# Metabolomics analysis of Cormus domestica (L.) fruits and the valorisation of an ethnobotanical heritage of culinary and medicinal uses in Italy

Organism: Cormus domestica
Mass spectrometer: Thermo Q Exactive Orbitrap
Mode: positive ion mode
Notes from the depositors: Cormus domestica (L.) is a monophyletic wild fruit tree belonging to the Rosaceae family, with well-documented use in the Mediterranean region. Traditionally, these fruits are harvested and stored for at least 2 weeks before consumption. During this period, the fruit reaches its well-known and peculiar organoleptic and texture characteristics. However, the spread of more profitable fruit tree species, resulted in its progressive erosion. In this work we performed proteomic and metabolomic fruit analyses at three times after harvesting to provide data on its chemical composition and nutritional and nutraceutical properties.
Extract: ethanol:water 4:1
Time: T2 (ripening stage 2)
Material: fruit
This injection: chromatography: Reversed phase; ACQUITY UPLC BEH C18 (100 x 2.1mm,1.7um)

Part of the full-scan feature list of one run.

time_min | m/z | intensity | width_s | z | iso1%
4.94 | 451.215 | 1.6e6 | 2 | 1 | 23
4.94 | 303.222 | 1.4e6 | 3 | 2 | 40
4.94 | 583.454 | 1.3e6 | 3 | 1 | 33
4.94 | 491.209 | 6.4e6 | 3 | 1 | 23
4.94 | 469.228 | 2.6e6 | 3 | 1 | 23
4.94 | 292.231 | 2.3e6 | 2 | 2 | 30
4.94 | 446.259 | 1.5e6 | 3 | 1 | 23
4.94 | 605.436 | 1.1e6 | 3 | 1 | 37
4.95 | 465.194 | 1.8e6 | 3 | 1 | 21
4.95 | 127.112 | 1.8e6 | 4 | - | -
4.95 | 311.194 | 1.7e6 | 3 | - | -
4.95 | 460.238 | 1.4e6 | 3 | 1 | 27
4.95 | 257.186 | 1.3e6 | 2 | - | -
4.95 | 411.162 | 2.2e6 | 3 | 1 | 21
4.96 | 114.091 | 6.3e6 | 3 | 1 | 6
4.96 | 260.233 | 2.8e6 | 3 | 1 | 16
4.96 | 196.003 | 2.8e6 | 205 | - | -
4.96 | 451.325 | 2.0e6 | 2 | 1 | 24
4.96 | 257.172 | 1.7e6 | 7 | - | -
4.98 | 353.157 | 1.2e6 | 3 | - | -
4.98 | 251.125 | 3.9e6 | 3 | 1 | 13
4.98 | 211.133 | 2.4e6 | 3 | 1 | 16
4.98 | 197.117 | 2.2e6 | 3 | - | -
4.98 | 274.201 | 1.7e6 | 3 | 1 | 17
4.98 | 287.089 | 1.4e6 | 3 | - | -
4.98 | 479.320 | 1.3e6 | 3 | 1 | 24
4.98 | 181.122 | 1.2e6 | 4 | - | -
4.99 | 294.191 | 5.2e6 | 3 | 1 | 15
4.99 | 266.160 | 1.2e6 | 3 | - | -
4.99 | 471.354 | 1.2e6 | 3 | 1 | 38
4.99 | 170.117 | 5.8e6 | 3 | 1 | 10
4.99 | 210.110 | 5.8e6 | 3 | 1 | 10
4.99 | 188.128 | 3.6e6 | 3 | 1 | 9
4.99 | 255.123 | 2.1e6 | 3 | 1 | 15
4.99 | 277.104 | 2.0e6 | 3 | 1 | 13
4.99 | 127.075 | 1.4e6 | 5 | - | -
4.99 | 300.180 | 1.1e6 | 3 | - | -
4.99 | 142.123 | 1.0e6 | 3 | - | -
5.00 | 415.193 | 1.9e6 | 3 | 1 | 20
5.00 | 593.220 | 1.6e6 | 2 | 1 | 29
5.00 | 375.199 | 4.2e6 | 3 | 1 | 16
5.00 | 467.143 | 1.1e6 | 3 | - | -
5.01 | 400.217 | 6.9e6 | 3 | 1 | 15
5.01 | 274.165 | 4.6e6 | 8 | 1 | 13
5.01 | 115.039 | 2.5e6 | 22 | - | -
5.01 | 127.075 | 1.9e6 | 3 | - | -
5.01 | 353.217 | 1.0e6 | 3 | - | -
5.01 | 191.164 | 1.0e6 | 4 | - | -
5.01 | 209.078 | 1.5e6 | 3 | - | -
5.01 | 187.096 | 1.1e6 | 3 | - | -
5.02 | 279.120 | 6.2e6 | 4 | 1 | 14
5.02 | 302.196 | 4.6e6 | 5 | 1 | 17
5.02 | 163.039 | 3.0e6 | 3 | - | -
5.02 | 597.142 | 2.8e6 | 3 | 1 | 28
5.02 | 131.034 | 2.1e6 | 3 | - | -
5.02 | 195.065 | 1.9e6 | 3 | - | -
5.02 | 257.138 | 1.4e6 | 4 | - | -
5.02 | 203.047 | 1.4e6 | 2 | - | -
5.02 | 215.055 | 1.2e6 | 3 | - | -
5.02 | 313.079 | 4.6e6 | 3 | 1 | 15
5.02 | 207.138 | 2.7e6 | 5 | - | -
5.02 | 247.130 | 1.4e6 | 5 | - | -
5.02 | 592.187 | 1.4e6 | 3 | 1 | 24
5.03 | 273.076 | 1.6e6 | 3 | - | -
5.03 | 457.110 | 1.5e6 | 6 | 1 | 26
5.03 | 111.117 | 1.7e6 | 3 | - | -
5.04 | 288.180 | 1.5e6 | 4 | - | -
5.04 | 213.146 | 1.0e6 | 3 | - | -
5.04 | 313.162 | 5.4e6 | 3 | 1 | 15
5.04 | 336.238 | 1.2e6 | 3 | - | -
5.05 | 133.101 | 2.8e6 | 3 | 1 | 10
5.05 | 387.141 | 2.3e6 | 3 | 1 | 21
5.06 | 366.212 | 7.2e6 | 3 | 1 | 17
5.06 | 169.122 | 5.1e6 | 3 | 1 | 12
5.06 | 151.112 | 4.3e6 | 3 | 1 | 12
5.06 | 331.154 | 1.8e6 | 3 | 1 | 24
5.06 | 394.243 | 1.4e6 | 3 | - | -
5.06 | 563.209 | 7.3e6 | 3 | 1 | 30
5.06 | 285.131 | 4.1e6 | 3 | 1 | 13
5.06 | 211.133 | 1.7e6 | 3 | - | -
5.06 | 308.206 | 1.2e6 | 3 | - | -
5.06 | 558.254 | 1.2e6 | 3 | 1 | 31
5.07 | 251.125 | 3.9e6 | 3 | 1 | 13
5.07 | 274.201 | 2.3e6 | 3 | 1 | 13
5.09 | 123.044 | 1.1e6 | 4 | - | -
5.09 | 435.128 | 2.3e6 | 4 | 1 | 24
5.10 | 434.202 | 9.1e6 | 3 | 1 | 21
5.10 | 264.144 | 4.9e6 | 10 | 1 | 12
5.10 | 593.220 | 1.7e6 | 2 | 1 | 31
5.10 | 455.131 | 1.7e6 | 3 | 1 | 20
5.10 | 257.042 | 1.1e6 | 10 | - | -
5.10 | 299.183 | 2.4e6 | 3 | - | -
5.10 | 237.110 | 1.7e6 | 3 | - | -
5.11 | 265.104 | 1.8e6 | 5 | 1 | 13
5.11 | 219.101 | 1.7e6 | 2 | - | -
5.11 | 355.172 | 1.3e6 | 6 | 1 | 19
5.12 | 213.146 | 3.7e6 | 3 | 1 | 10
5.12 | 173.153 | 2.6e6 | 3 | 1 | 12
5.12 | 331.172 | 1.9e6 | 4 | - | -
5.12 | 357.152 | 1.5e6 | 6 | 1 | 17
5.12 | 225.110 | 1.1e6 | 7 | - | -
5.12 | 341.157 | 4.0e6 | 5 | 1 | 15
5.13 | 279.120 | 2.3e6 | 3 | 1 | 12
5.13 | 290.196 | 1.8e6 | 3 | - | -
5.13 | 302.196 | 1.4e6 | 3 | - | -
5.13 | 146.060 | 1.4e6 | 3 | - | -
5.13 | 274.165 | 1.2e6 | 3 | - | -
5.14 | 283.151 | 3.8e6 | 3 | 1 | 15
5.14 | 405.173 | 2.9e6 | 3 | 1 | 17
5.14 | 400.217 | 1.2e6 | 3 | - | -
5.15 | 278.211 | 4.3e6 | 2 | 1 | 18
5.15 | 137.096 | 1.8e6 | 5 | - | -
5.15 | 379.100 | 1.4e6 | 3 | - | -
5.15 | 374.144 | 1.2e6 | 3 | - | -
5.15 | 197.117 | 3.3e6 | 4 | 1 | 11
5.15 | 246.170 | 1.7e6 | 3 | - | -
5.15 | 201.112 | 1.6e6 | 3 | - | -
5.15 | 390.236 | 1.1e6 | 3 | - | -
5.16 | 223.094 | 8.1e6 | 3 | 1 | 10
5.16 | 481.261 | 3.3e6 | 2 | 1 | 24
5.16 | 218.138 | 3.0e6 | 3 | 1 | 12
5.16 | 239.089 | 2.0e6 | 3 | - | -
5.16 | 215.128 | 1.4e6 | 3 | - | -
5.16 | 415.193 | 1.2e6 | 3 | - | -
5.16 | 476.306 | 3.6e6 | 2 | 1 | 23
5.16 | 266.160 | 1.6e6 | 3 | - | -
5.17 | 294.191 | 6.0e6 | 3 | 1 | 14
5.17 | 490.285 | 1.2e6 | 3 | 1 | 25
5.17 | 273.075 | 2.4e6 | 3 | 1 | 17
5.17 | 457.110 | 2.2e6 | 3 | 1 | 23
5.17 | 495.241 | 1.8e6 | 4 | 1 | 21
5.18 | 509.220 | 1.7e6 | 3 | 1 | 23
5.18 | 504.264 | 1.4e6 | 3 | 1 | 23
5.18 | 299.183 | 1.9e6 | 3 | 1 | 14
5.19 | 517.225 | 5.1e6 | 3 | 1 | 23
5.19 | 419.225 | 2.9e6 | 2 | 1 | 18
5.19 | 153.127 | 2.2e6 | 4 | 1 | 13
5.19 | 512.270 | 1.9e6 | 3 | 1 | 28
5.19 | 309.131 | 1.8e6 | 5 | 1 | 17
5.20 | 297.131 | 1.6e6 | 4 | 1 | 16
5.20 | 389.217 | 2.1e6 | 3 | 1 | 21
5.21 | 227.128 | 3.3e6 | 3 | 1 | 14
5.21 | 411.199 | 2.7e6 | 4 | 1 | 21
5.21 | 579.170 | 2.0e6 | 3 | 1 | 29
5.21 | 331.172 | 1.4e6 | 3 | - | -
5.21 | 520.346 | 1.4e6 | 3 | 1 | 32
5.21 | 207.099 | 1.0e6 | 11 | - | -
5.22 | 167.106 | 1.0e7 | 3 | 1 | 11
5.22 | 209.153 | 2.8e6 | 4 | 1 | 14
5.22 | 364.196 | 6.3e6 | 3 | 1 | 18
5.22 | 249.111 | 4.0e6 | 3 | 1 | 15
5.22 | 121.101 | 3.5e6 | 3 | 1 | 11
5.22 | 211.130 | 2.6e6 | 10 | 1 | 11
5.22 | 575.209 | 1.7e6 | 3 | 1 | 30
5.22 | 202.144 | 1.4e6 | 3 | - | -
5.22 | 715.314 | 1.3e6 | 2 | 1 | 35
5.22 | 272.185 | 1.2e6 | 4 | - | -
5.22 | 438.257 | 1.2e6 | 4 | - | -
5.22 | 385.126 | 1.0e6 | 3 | - | -
5.23 | 171.138 | 2.1e6 | 5 | 1 | 12
5.24 | 430.134 | 1.0e6 | 3 | - | -
5.24 | 357.152 | 1.7e6 | 4 | 1 | 19
5.24 | 435.089 | 1.5e6 | 3 | 1 | 22
5.24 | 131.034 | 1.3e6 | 3 | - | -
5.25 | 213.109 | 2.8e6 | 3 | 1 | 12
5.25 | 461.199 | 1.9e6 | 3 | - | -
5.25 | 127.075 | 1.8e6 | 4 | - | -
5.25 | 172.133 | 1.2e6 | 15 | - | -
5.25 | 127.112 | 5.0e6 | 3 | 1 | 8
5.25 | 262.165 | 2.4e6 | 7 | 1 | 11
5.25 | 324.201 | 2.3e6 | 3 | 1 | 14
5.25 | 505.204 | 1.6e6 | 2 | 1 | 28
5.25 | 307.175 | 1.6e6 | 3 | - | -
5.25 | 352.233 | 1.3e6 | 3 | - | -
5.25 | 345.131 | 1.2e6 | 3 | - | -
5.25 | 391.127 | 1.1e6 | 3 | - | -
5.26 | 267.120 | 7.3e6 | 6 | 1 | 12
5.26 | 290.196 | 6.3e6 | 5 | 1 | 12
5.26 | 115.039 | 2.1e6 | 7 | - | -
5.27 | 419.225 | 2.6e6 | 3 | 1 | 20
5.27 | 345.152 | 2.2e6 | 4 | 1 | 14
5.27 | 285.131 | 3.8e6 | 3 | 1 | 14
5.29 | 197.117 | 8.3e6 | 3 | 1 | 12
5.29 | 242.175 | 2.2e6 | 3 | - | -
5.29 | 253.104 | 1.7e6 | 3 | - | -
5.30 | 219.099 | 5.2e6 | 3 | 1 | 12
5.30 | 181.083 | 3.1e6 | 3 | - | -
5.30 | 523.346 | 2.1e6 | 3 | 1 | 28
5.30 | 469.338 | 1.3e6 | 4 | 1 | 28
5.30 | 281.099 | 1.1e6 | 3 | - | -
5.30 | 491.320 | 1.1e6 | 3 | 1 | 28
5.31 | 313.162 | 7.0e6 | 3 | 1 | 16
5.31 | 473.178 | 2.7e6 | 3 | 1 | 24
5.31 | 213.146 | 1.3e6 | 9 | - | -
5.32 | 265.104 | 1.6e6 | 3 | - | -
5.32 | 225.112 | 1.3e6 | 3 | - | -
5.33 | 299.183 | 1.3e6 | 6 | - | -
5.33 | 331.136 | 1.2e6 | 3 | - | -
5.33 | 375.199 | 1.2e6 | 2 | - | -
5.33 | 131.034 | 8.2e6 | 3 | 1 | 5
5.33 | 215.055 | 5.6e6 | 3 | 1 | 11
5.33 | 233.065 | 2.9e6 | 3 | - | -
5.33 | 251.055 | 2.7e6 | 3 | 1 | 13
5.33 | 413.178 | 2.1e6 | 2 | 1 | 16
5.33 | 371.167 | 1.9e6 | 2 | 1 | 17
5.33 | 413.108 | 1.9e6 | 3 | 1 | 19
5.34 | 163.039 | 8.2e6 | 3 | 1 | 9
5.34 | 430.134 | 7.0e6 | 3 | 1 | 20
5.34 | 195.065 | 3.1e6 | 3 | 1 | 10
5.34 | 141.054 | 1.5e6 | 231 | - | -
5.34 | 348.772 | 2.6e6 | 3 | 2 | 40
5.34 | 359.763 | 1.6e6 | 2 | 2 | 40
5.34 | 428.119 | 1.2e6 | 3 | - | -
5.35 | 433.074 | 1.5e6 | 3 | 1 | 18
5.36 | 498.401 | 8.2e6 | 3 | 1 | 29
5.36 | 369.152 | 6.5e6 | 3 | 1 | 19
5.36 | 470.370 | 3.7e6 | 3 | 1 | 28
5.36 | 364.196 | 1.4e6 | 3 | - | -
5.36 | 227.175 | 1.2e6 | 2 | - | -
5.36 | 491.299 | 1.1e6 | 3 | 1 | 27
5.36 | 520.332 | 2.9e6 | 2 | 1 | 26
5.36 | 525.288 | 2.3e6 | 2 | 1 | 27
5.37 | 237.109 | 8.9e6 | 3 | 1 | 12
5.37 | 231.113 | 6.2e6 | 5 | 1 | 14
5.37 | 239.089 | 1.7e6 | 3 | - | -
5.38 | 232.154 | 2.6e6 | 4 | 1 | 12
5.38 | 539.267 | 1.2e6 | 2 | 1 | 28
5.38 | 260.185 | 2.1e6 | 4 | 1 | 13
5.38 | 197.078 | 1.7e6 | 4 | - | -
5.38 | 553.246 | 1.3e6 | 2 | 1 | 25
5.39 | 118.979 | 4.5e6 | 198 | - | -
5.39 | 171.102 | 1.2e6 | 9 | - | -
5.39 | 115.039 | 2.2e6 | 10 | - | -
5.39 | 503.209 | 2.1e6 | 3 | 1 | 26
5.39 | 357.152 | 1.8e6 | 3 | 1 | 18
5.39 | 195.062 | 1.2e6 | 3 | - | -
5.39 | 337.162 | 1.2e6 | 3 | - | -
5.40 | 285.131 | 3.0e6 | 3 | 1 | 15
5.40 | 287.146 | 1.2e6 | 6 | - | -
5.40 | 267.120 | 2.2e6 | 4 | - | -
5.40 | 417.173 | 1.5e6 | 3 | 1 | 22
5.40 | 338.181 | 1.3e6 | 3 | - | -
5.40 | 211.093 | 1.1e6 | 7 | - | -
5.40 | 127.075 | 1.1e6 | 2 | - | -
5.41 | 347.167 | 4.8e6 | 3 | 1 | 14
5.41 | 343.136 | 3.2e6 | 3 | 1 | 15
5.41 | 461.144 | 2.3e6 | 3 | 1 | 26
5.41 | 311.146 | 2.0e6 | 4 | 1 | 18
5.41 | 373.183 | 2.0e6 | 3 | 1 | 15
5.41 | 290.196 | 1.3e6 | 3 | - | -
5.41 | 449.178 | 1.1e6 | 3 | - | -
5.42 | 221.114 | 1.5e6 | 5 | - | -
5.43 | 197.153 | 1.4e6 | 3 | - | -
5.44 | 584.438 | 4.0e6 | 3 | 1 | 33
5.44 | 377.217 | 3.4e6 | 3 | 1 | 20
5.44 | 292.722 | 3.4e6 | 2 | 2 | 34
5.44 | 331.172 | 2.3e6 | 3 | 1 | 14
5.44 | 215.164 | 2.2e6 | 3 | - | -
5.44 | 281.099 | 1.7e6 | 3 | - | -
5.45 | 352.233 | 1.6e6 | 3 | 1 | 19
5.46 | 209.114 | 5.5e6 | 4 | 1 | 11
5.46 | 187.133 | 2.5e6 | 3 | - | -
5.46 | 229.143 | 2.5e6 | 4 | 1 | 12
5.46 | 193.122 | 1.2e6 | 5 | - | -
5.46 | 251.125 | 9.7e6 | 4 | 1 | 12
5.46 | 274.201 | 3.5e6 | 3 | 1 | 15
5.46 | 246.170 | 3.2e6 | 4 | 1 | 12
5.46 | 453.173 | 2.7e6 | 3 | 1 | 22
5.46 | 448.217 | 1.6e6 | 3 | 1 | 21
5.46 | 330.160 | 1.3e6 | 3 | - | -
5.47 | 411.198 | 1.3e6 | 4 | 1 | 26
5.47 | 327.141 | 1.2e6 | 12 | - | -
5.47 | 371.167 | 9.4e6 | 4 | 1 | 17
5.48 | 369.152 | 3.7e6 | 3 | 1 | 17
5.48 | 517.225 | 3.4e6 | 3 | 1 | 25
5.48 | 495.243 | 1.1e6 | 3 | - | -
5.48 | 443.225 | 1.3e6 | 6 | 1 | 25
5.49 | 171.138 | 1.1e6 | 4 | - | -
5.49 | 951.179 | 4.3e6 | 3 | 1 | 46
5.49 | 268.041 | 3.2e6 | 3 | 2 | 24
5.49 | 272.541 | 2.0e6 | 3 | 2 | 26
5.49 | 339.141 | 1.4e6 | 4 | - | -
5.49 | 484.076 | 1.3e6 | 3 | 2 | 51
5.50 | 301.034 | 1.8e6 | 4 | - | -
5.50 | 487.214 | 7.4e6 | 3 | 1 | 23
5.50 | 269.136 | 1.5e6 | 6 | - | -
5.51 | 482.259 | 1.1e6 | 3 | - | -
5.51 | 389.178 | 3.0e6 | 3 | 1 | 18
5.51 | 232.154 | 2.4e6 | 3 | - | -
5.51 | 205.143 | 2.3e6 | 3 | - | -
5.51 | 215.128 | 1.4e6 | 3 | - | -
5.51 | 140.068 | 1.2e6 | 30 | - | -
5.51 | 384.222 | 1.1e6 | 3 | - | -
5.52 | 260.185 | 4.7e6 | 3 | 1 | 16
5.52 | 289.164 | 2.3e6 | 3 | 1 | 14
5.52 | 207.099 | 1.2e6 | 8 | - | -
5.53 | 97.065 | 1.4e6 | 5 | - | -
5.53 | 313.162 | 8.0e6 | 3 | 1 | 15
5.53 | 635.252 | 1.4e6 | 3 | 1 | 39
5.54 | 325.057 | 2.4e6 | 4 | - | -
5.54 | 281.136 | 1.6e6 | 6 | - | -
5.54 | 441.209 | 1.3e6 | 3 | - | -
5.55 | 345.152 | 4.3e6 | 3 | 1 | 16
5.55 | 457.167 | 2.1e6 | 2 | 1 | 22
5.55 | 569.314 | 1.8e6 | 3 | 1 | 21
5.55 | 334.062 | 1.6e6 | 3 | 2 | 31
5.55 | 258.170 | 1.5e6 | 3 | - | -
5.55 | 630.134 | 1.4e6 | 3 | 2 | 60
5.55 | 564.358 | 1.3e6 | 3 | 1 | 29
5.56 | 286.201 | 1.3e6 | 3 | - | -
5.56 | 599.197 | 2.4e6 | 3 | 1 | 26
5.56 | 387.198 | 1.6e6 | 6 | 1 | 20
5.57 | 325.125 | 1.3e6 | 4 | - | -
5.58 | 135.117 | 9.3e6 | 3 | 1 | 11
5.58 | 153.127 | 3.2e6 | 4 | 1 | 12
5.58 | 129.091 | 1.3e6 | 4 | - | -
5.59 | 271.151 | 2.4e6 | 4 | 1 | 14
5.59 | 399.198 | 1.8e6 | 4 | 1 | 21
5.59 | 243.076 | 1.2e6 | 3 | - | -
5.59 | 143.034 | 2.0e6 | 9 | - | -
5.60 | 211.094 | 1.9e6 | 4 | - | -
5.60 | 249.109 | 1.9e6 | 4 | - | -
5.60 | 424.278 | 1.2e6 | 2 | - | -
5.60 | 257.172 | 1.1e6 | 3 | - | -
5.60 | 415.193 | 2.3e6 | 3 | 1 | 20
5.61 | 343.172 | 1.4e6 | 7 | - | -
5.61 | 281.172 | 1.3e6 | 4 | - | -
5.62 | 435.128 | 2.1e6 | 3 | 1 | 22
5.62 | 457.110 | 1.5e6 | 3 | 1 | 24
5.62 | 273.075 | 1.9e6 | 3 | 1 | 16
5.62 | 263.125 | 1.7e6 | 5 | - | -
5.63 | 295.151 | 6.3e6 | 3 | 1 | 16
5.63 | 341.157 | 5.1e6 | 6 | 1 | 17
5.63 | 318.227 | 2.3e6 | 3 | 1 | 18
5.63 | 339.767 | 1.3e6 | 2 | 2 | 42
5.64 | 151.112 | 4.3e6 | 4 | 1 | 12
5.64 | 193.122 | 2.4e6 | 3 | - | -
5.64 | 115.039 | 1.9e6 | 3 | - | -
5.64 | 133.101 | 1.6e6 | 4 | - | -
5.64 | 93.070 | 1.5e6 | 3 | - | -
5.64 | 255.159 | 1.4e6 | 4 | - | -
5.64 | 331.172 | 1.4e6 | 3 | - | -
5.64 | 390.212 | 1.4e6 | 3 | - | -
5.64 | 336.201 | 1.4e6 | 4 | - | -
5.64 | 332.258 | 1.1e6 | 3 | - | -
5.64 | 364.232 | 1.1e6 | 6 | - | -
5.65 | 277.141 | 1.6e6 | 3 | - | -
5.65 | 211.133 | 1.2e6 | 4 | - | -
5.66 | 324.201 | 3.0e6 | 3 | 1 | 13
5.66 | 511.169 | 2.7e6 | 3 | 1 | 25
5.66 | 352.233 | 2.6e6 | 4 | 1 | 21
5.66 | 465.173 | 1.5e6 | 3 | 1 | 20
5.66 | 265.164 | 1.4e6 | 3 | - | -
5.66 | 875.408 | 1.3e6 | 2 | 1 | 40
5.66 | 446.190 | 1.1e6 | 2 | 2 | 34
5.66 | 480.128 | 1.1e6 | 3 | 1 | 44
5.67 | 229.074 | 4.6e6 | 3 | 1 | 9
5.67 | 83.085 | 2.5e6 | 4 | - | -
5.67 | 487.214 | 2.5e6 | 4 | 1 | 23
5.67 | 253.041 | 1.7e6 | 3 | - | -
5.67 | 207.159 | 1.3e6 | 11 | - | -
5.67 | 245.047 | 1.3e6 | 3 | - | -
5.67 | 195.099 | 7.5e6 | 3 | 1 | 10
5.67 | 229.141 | 4.9e6 | 12 | - | -
5.67 | 405.314 | 2.6e6 | 3 | 2 | 52
5.68 | 265.152 | 7.2e6 | 3 | 1 | 12
5.68 | 416.305 | 2.8e6 | 3 | 2 | 45
5.68 | 325.113 | 1.4e6 | 4 | - | -
5.68 | 243.170 | 4.8e6 | 3 | 1 | 14
5.68 | 143.106 | 1.4e6 | 8 | - | -
5.69 | 507.204 | 2.9e6 | 3 | 1 | 26
5.69 | 115.039 | 1.9e6 | 3 | - | -
5.70 | 309.190 | 5.7e6 | 3 | 1 | 15
5.70 | 129.127 | 5.3e6 | 3 | 1 | 9
5.70 | 111.117 | 5.1e6 | 3 | 1 | 9
5.70 | 147.138 | 3.8e6 | 3 | 1 | 9
5.70 | 488.270 | 2.1e6 | 3 | 1 | 25
5.70 | 502.249 | 1.8e6 | 3 | 1 | 22
5.70 | 255.099 | 1.8e6 | 3 | 2 | 26
5.70 | 555.196 | 1.2e6 | 3 | - | -
5.70 | 173.153 | 1.9e6 | 4 | - | -
5.72 | 231.159 | 4.9e6 | 3 | 1 | 13
5.72 | 213.146 | 2.9e6 | 4 | 1 | 12
5.72 | 410.238 | 1.9e6 | 3 | - | -
5.72 | 257.172 | 1.0e6 | 3 | - | -
5.72 | 195.138 | 1.0e6 | 4 | - | -
5.73 | 115.039 | 2.0e6 | 7 | - | -
5.73 | 461.178 | 1.0e6 | 2 | - | -
5.73 | 371.167 | 5.2e6 | 7 | 1 | 16
5.73 | 443.225 | 1.5e6 | 3 | 1 | 20
5.74 | 435.092 | 1.2e6 | 3 | - | -
5.74 | 181.083 | 1.1e6 | 13 | - | -
5.74 | 292.227 | 3.9e6 | 3 | 1 | 20
5.74 | 249.109 | 2.8e6 | 4 | 1 | 12
5.75 | 209.114 | 1.1e7 | 3 | 1 | 10
5.75 | 227.127 | 2.3e6 | 4 | 1 | 14
5.75 | 143.034 | 2.0e6 | 4 | - | -
5.76 | 373.317 | 1.9e6 | 3 | 1 | 19
5.76 | 295.151 | 8.2e6 | 3 | 1 | 17
5.76 | 318.227 | 2.7e6 | 3 | 1 | 20
